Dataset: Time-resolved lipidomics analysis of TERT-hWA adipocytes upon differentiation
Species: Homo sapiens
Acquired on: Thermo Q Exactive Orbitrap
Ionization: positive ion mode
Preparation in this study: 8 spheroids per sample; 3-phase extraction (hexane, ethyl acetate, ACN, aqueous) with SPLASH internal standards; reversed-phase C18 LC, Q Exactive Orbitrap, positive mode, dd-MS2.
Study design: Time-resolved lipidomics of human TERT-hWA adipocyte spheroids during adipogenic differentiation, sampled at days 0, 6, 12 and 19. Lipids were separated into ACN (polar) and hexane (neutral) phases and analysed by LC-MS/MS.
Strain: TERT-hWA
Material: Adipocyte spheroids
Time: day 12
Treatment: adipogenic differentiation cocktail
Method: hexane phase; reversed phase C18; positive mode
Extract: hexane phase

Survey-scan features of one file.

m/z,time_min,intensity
486.343,2.69,5.6e4
526.396,2.69,3.5e4
454.329,2.69,1.9e4
452.358,2.73,2.5e5
342.300,2.73,6.1e4
348.290,2.73,3.8e4
482.370,2.73,3.8e4
305.246,2.73,3.4e4
375.322,2.73,2.6e4
362.290,2.73,2.3e4
390.799,2.73,1.9e4
332.243,2.73,1.6e4
600.469,2.78,2.3e5
658.511,2.78,7.1e4
472.364,2.78,6.2e4
340.285,2.78,3.3e4
302.269,2.78,2.4e4
470.350,2.78,2.4e4
462.147,2.78,2.0e4
318.243,2.78,1.9e4
442.317,2.82,7.0e4
500.359,2.82,6.2e4
428.338,2.82,5.1e4
309.242,2.82,2.1e4
324.202,2.82,1.8e4
457.278,2.82,1.6e4
556.443,2.87,3.5e5
408.230,2.87,3.0e5
408.332,2.87,2.8e5
436.364,2.87,5.4e4
378.301,2.87,3.6e4
315.232,2.87,2.6e4
456.368,2.87,2.1e4
287.201,2.87,1.8e4
388.270,2.91,2.1e5
343.212,2.91,1.2e5
648.469,2.91,7.5e4
398.291,2.91,7.4e4
321.242,2.91,6.7e4
412.342,2.91,6.3e4
384.311,2.91,5.9e4
615.488,2.91,4.4e4
364.850,2.91,1.8e4
510.401,2.96,7.0e4
356.389,2.96,5.7e4
426.323,2.96,3.6e4
629.370,2.96,2.1e4
271.169,2.96,1.7e4
364.306,3.00,2.8e5
392.337,3.00,7.2e4
571.462,3.00,6.3e4
544.385,3.00,5.7e4
300.278,3.00,2.5e4
348.878,3.00,1.9e4
494.830,3.00,1.7e4
317.115,3.00,1.5e4
290.233,3.00,1.4e4
414.322,3.04,3.8e5
430.317,3.04,1.7e5
604.443,3.04,1.7e5
480.158,3.04,1.3e5
323.222,3.04,9.5e4
402.286,3.04,8.6e4
386.291,3.04,8.5e4
422.290,3.04,4.0e4
321.206,3.04,3.4e4
485.113,3.04,2.2e4
256.155,3.04,1.7e4
508.189,3.09,2.0e5
306.243,3.09,1.0e5
463.131,3.09,9.4e4
466.375,3.09,6.4e4
366.264,3.09,2.9e4
530.349,3.09,2.5e4
256.851,3.09,2.3e4
254.196,3.09,2.0e4
264.853,3.09,1.9e4
521.327,3.09,1.7e4
293.211,3.09,1.6e4
560.417,3.13,2.8e5
407.336,3.13,2.1e4
363.311,3.18,1.3e5
289.253,3.18,7.3e4
530.369,3.18,6.7e4
746.563,3.18,2.5e4
294.207,3.18,1.5e4
306.301,3.22,3.3e5
289.274,3.22,2.5e5
329.245,3.22,1.5e5
288.922,3.22,1.3e5
320.280,3.22,1.2e5
336.290,3.22,9.5e4
348.311,3.22,8.8e4
313.214,3.22,6.3e4
273.221,3.22,5.1e4
702.537,3.22,4.0e4
303.253,3.22,3.7e4
344.316,3.22,3.0e4
540.413,3.22,2.5e4
298.238,3.22,2.5e4
484.801,3.22,2.2e4
406.836,3.22,2.1e4
565.354,3.22,1.7e4
334.332,3.27,4.0e5
516.390,3.27,3.4e5
319.285,3.27,2.4e5
422.348,3.27,9.4e4
456.333,3.27,8.7e4
358.295,3.27,6.7e4
342.337,3.27,3.1e4
393.286,3.27,2.9e4
444.287,3.27,2.9e4
341.267,3.27,2.4e4
277.216,3.27,1.7e4
283.149,3.27,1.7e4
368.265,3.27,1.7e4
404.301,3.31,5.9e4
432.369,3.31,4.8e4
352.321,3.31,4.5e4
659.514,3.31,2.6e4
311.256,3.35,1.1e5
356.316,3.35,4.5e4
259.206,3.35,4.4e4
307.263,3.35,2.2e4
451.326,3.35,2.0e4
272.149,3.35,1.9e4
380.199,3.35,1.9e4
409.293,3.35,1.9e4
460.784,3.35,1.8e4
266.850,3.35,1.8e4
292.285,3.40,4.3e5
418.317,3.40,1.3e5
390.286,3.40,9.4e4
307.304,3.40,6.3e4
453.341,3.40,2.3e4
271.206,3.40,2.1e4
298.245,3.40,2.0e4
318.243,3.40,1.7e4
472.364,3.44,3.9e5
420.333,3.44,2.7e5
448.364,3.44,9.4e4
412.306,3.44,8.3e4
500.395,3.44,8.0e4
254.248,3.44,4.3e4
371.102,3.44,2.9e4
261.222,3.44,2.8e4
401.411,3.44,2.7e4
430.390,3.44,2.5e4
350.306,3.44,2.5e4
338.218,3.44,2.1e4
305.246,3.44,1.9e4
340.932,3.44,1.8e4
378.322,3.49,1.0e5
492.333,3.49,7.9e4
446.348,3.49,6.9e4
429.262,3.49,6.0e4
492.885,3.49,3.0e4
291.872,3.49,2.0e4
292.212,3.49,1.7e4
703.540,3.49,1.6e4
682.364,3.53,7.5e4
301.293,3.53,1.9e4
420.825,3.53,1.9e4
320.207,3.53,1.6e4
386.327,3.53,1.6e4
332.280,3.58,3.7e5
337.235,3.58,2.2e5
456.230,3.58,9.7e4
452.337,3.58,7.9e4
346.296,3.58,3.0e4
269.075,3.58,2.7e4
392.796,3.58,2.4e4
436.364,3.58,2.1e4
562.818,3.58,2.0e4
409.315,3.58,1.6e4
290.233,3.58,1.4e4
380.280,3.62,2.5e5
335.222,3.62,1.9e5
333.300,3.62,1.3e5
456.369,3.62,9.3e4
368.280,3.62,6.9e4
411.172,3.62,5.8e4
396.312,3.62,4.3e4
287.238,3.62,3.4e4
357.243,3.62,2.7e4
548.829,3.62,2.7e4
346.010,3.62,2.2e4
604.791,3.62,1.9e4
427.847,3.62,1.8e4
440.386,3.62,1.7e4
428.338,3.66,3.5e5
357.204,3.66,7.1e4
450.322,3.66,6.3e4
362.327,3.66,3.2e4
379.361,3.66,3.1e4
422.327,3.66,2.8e4
316.248,3.66,2.6e4
388.254,3.66,2.6e4
389.269,3.66,2.5e4
436.262,3.66,2.2e4
366.264,3.66,2.2e4
550.844,3.66,2.2e4
299.350,3.66,2.1e4
430.409,3.66,2.0e4
274.165,3.66,1.9e4
422.770,3.66,1.7e4
422.385,3.71,8.6e4
334.295,3.71,5.4e4
513.389,3.71,3.1e4
579.427,3.71,2.5e4
372.348,3.71,2.3e4
306.264,3.71,1.8e4
476.317,3.75,1.0e5
261.110,3.80,2.2e4
566.815,3.80,2.1e4
682.806,3.80,1.9e4
304.895,3.84,1.2e5
360.850,3.84,3.0e4
488.799,3.84,2.4e4
474.343,3.89,1.9e5
409.234,3.89,1.7e5
432.372,3.89,1.4e5
475.375,3.89,1.1e5
387.274,3.89,1.0e5
412.343,3.89,7.8e4
672.527,3.89,7.1e4
508.857,3.89,7.1e4
482.856,3.89,6.2e4
385.351,3.89,5.1e4
415.187,3.89,5.0e4
414.868,3.89,4.9e4
287.154,3.89,4.7e4
398.400,3.89,4.5e4
300.181,3.89,4.0e4
352.233,3.89,3.8e4
404.839,3.89,3.5e4
460.363,3.93,3.8e5
446.348,3.93,3.3e5
384.311,3.93,3.0e5
488.395,3.93,2.3e5
477.243,3.93,2.3e5
474.379,3.93,2.0e5
270.279,3.93,1.8e5
450.282,3.93,1.6e5
628.500,3.93,1.4e5
467.216,3.93,1.2e5
395.356,3.93,1.0e5
296.243,3.93,9.6e4
303.232,3.93,7.1e4
282.228,3.93,7.1e4
356.353,3.93,6.1e4
654.333,3.93,5.7e4
296.863,3.93,4.1e4
338.254,3.93,4.1e4
293.173,3.93,4.0e4
323.190,3.93,3.6e4
297.279,3.93,3.5e4
350.327,3.98,3.7e5
372.882,3.98,9.1e4
440.870,3.98,7.5e4
424.897,3.98,7.2e4
258.980,3.98,5.9e4
311.295,3.98,5.3e4
362.866,3.98,5.0e4
275.237,3.98,4.6e4
285.335,3.98,4.2e4
299.258,3.98,2.7e4
324.809,3.98,2.6e4
584.474,4.02,2.2e5
378.358,4.02,1.6e5
357.243,4.02,1.5e5
295.957,4.02,3.5e4
329.361,4.02,2.6e4
256.264,4.07,1.3e5
369.384,4.07,3.4e4
508.189,4.07,3.1e4
401.410,4.07,2.8e4
540.447,4.11,2.7e5
394.296,4.11,8.3e4
349.237,4.11,7.6e4
273.221,4.11,2.8e4
430.235,4.16,1.7e5
405.183,4.16,1.2e5
398.270,4.16,6.5e4
440.316,4.16,5.1e4
422.348,4.16,2.9e4
284.838,4.16,2.0e4
281.843,4.16,1.8e4
554.177,4.20,4.2e5
582.208,4.20,1.9e5
371.101,4.20,4.9e4
377.327,4.20,3.9e4
496.421,4.25,3.6e5
372.347,4.25,4.4e4
444.287,4.25,3.9e4
601.440,4.25,3.8e4
623.454,4.25,3.6e4
360.851,4.25,2.6e4
576.845,4.25,2.4e4
283.226,4.25,1.8e4
341.248,4.29,2.4e5
335.221,4.29,3.0e4
324.275,4.29,2.1e4
358.332,4.34,2.3e5
330.300,4.34,1.4e5
401.305,4.34,1.4e5
335.256,4.34,7.0e4
295.263,4.34,4.8e4
370.368,4.34,4.5e4
579.427,4.34,3.9e4
546.400,4.34,1.9e4
557.414,4.38,5.8e4
314.305,4.38,2.5e4
378.335,4.38,2.1e4
352.825,4.38,2.1e4
288.232,4.43,1.2e5
308.295,4.43,7.5e4
373.140,4.43,4.1e4
459.266,4.47,2.1e5
355.227,4.47,2.1e5
282.279,4.47,9.2e4
400.285,4.47,6.5e4
391.342,4.47,6.2e4
513.890,4.47,3.8e4
505.350,4.47,3.2e4
579.929,4.47,2.7e4
300.278,4.47,2.5e4
500.396,4.47,2.5e4
283.175,4.47,2.2e4
304.300,4.47,2.1e4
265.180,4.47,2.0e4
634.803,4.47,1.8e4
504.324,4.51,3.2e5
476.293,4.51,1.8e5
385.235,4.51,5.3e4
425.305,4.56,2.4e5
315.045,4.56,2.3e5
317.042,4.56,1.5e5
470.364,4.56,1.2e5
535.401,4.56,5.5e4
318.166,4.56,2.6e4
404.821,4.56,2.2e4
470.246,4.56,2.1e4
317.886,4.56,2.1e4
347.316,4.60,1.1e5
393.377,4.60,4.2e4
406.785,4.60,3.2e4
328.248,4.60,2.4e4
365.267,4.60,1.9e4
393.289,4.65,1.5e5
408.311,4.65,1.3e5
491.374,4.65,6.6e4
513.388,4.65,5.8e4
429.406,4.69,1.5e5
431.384,4.69,6.3e4
498.278,4.69,4.4e4
314.233,4.69,2.9e4
334.223,4.69,2.7e4
346.010,4.69,2.2e4
374.222,4.74,3.1e5
348.347,4.74,2.1e5
390.196,4.74,2.0e5
303.290,4.74,1.8e5
415.249,4.74,7.1e4
321.319,4.74,6.2e4
325.271,4.74,5.5e4
291.872,4.74,2.8e4
766.524,4.74,2.5e4
353.248,4.78,3.1e5
352.240,4.78,2.7e5
558.417,4.78,8.4e4
397.298,4.78,6.4e4
469.362,4.78,6.0e4
390.799,4.78,2.3e4
472.379,4.83,2.0e5
371.258,4.83,8.4e4
477.299,4.83,3.5e4
832.636,4.83,3.3e4
325.310,4.83,3.1e4
262.253,4.83,3.1e4
750.794,4.83,2.8e4
744.511,4.83,2.4e4
280.248,4.83,2.3e4
450.380,4.87,3.5e4
788.610,4.87,3.4e4
339.326,4.87,3.0e4
327.272,4.87,2.5e4
930.427,4.91,3.5e5
363.253,4.91,1.5e5
356.280,4.91,1.2e5
386.327,4.91,4.5e4
955.497,4.91,3.6e4
928.506,4.91,3.5e4
326.305,4.91,3.4e4
384.208,4.91,3.3e4
420.812,4.91,2.9e4
672.778,4.91,2.8e4
722.498,4.91,2.8e4
370.129,4.91,2.5e4
480.389,4.91,2.5e4
